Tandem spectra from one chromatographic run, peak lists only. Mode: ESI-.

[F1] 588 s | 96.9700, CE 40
78.9590 100
96.9700 19

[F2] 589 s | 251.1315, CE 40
61.9881 2
68.9954 3
89.0438 2
96.9606 100
112.9857 26
133.0659 3
248.9721 13
251.1313 46

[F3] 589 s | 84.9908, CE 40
82.9545 56
83.0254 79
84.9909 100

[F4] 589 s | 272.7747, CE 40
126.9047 100
270.7768 27
272.7746 22

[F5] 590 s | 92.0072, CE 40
58.4141 97
60.4193 83
61.3314 87
88.1875 93
88.9491 100

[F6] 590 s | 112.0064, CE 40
68.9955 100
84.9909 4

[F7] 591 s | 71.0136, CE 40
53.0029 3
54.0061 1
68.9955 2
68.9982 1
71.0137 100

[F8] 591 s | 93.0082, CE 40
54.0313 20
65.0146 28
66.0096 26
93.0100 100

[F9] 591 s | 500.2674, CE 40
59.0137 5
78.9590 22
140.0112 4
142.0178 6
219.0645 5
296.2987 10
297.3014 57
298.3046 85
299.3080 100

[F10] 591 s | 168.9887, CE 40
68.9954 43
71.0138 83
78.9590 77
83.0505 48
85.0297 90
97.0296 47
97.0662 100
100.9615 98
111.0460 47
125.0603 86
125.0967 96
153.0063 73

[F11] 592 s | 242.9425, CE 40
118.9662 6
146.9608 100
174.9556 24

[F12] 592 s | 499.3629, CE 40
59.0137 6
78.9590 23
140.0113 4
142.0182 8
156.0052 4
201.0538 3
214.0476 4
219.0648 3
295.2928 5
296.2981 30
297.3012 68
298.3047 100
299.3080 88

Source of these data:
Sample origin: Caenorhabditis elegans
Run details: fraction: 4-4.5 min; method: negative mode; treatment: heat shock; fractionation: fraction 4-4.5 min
Project: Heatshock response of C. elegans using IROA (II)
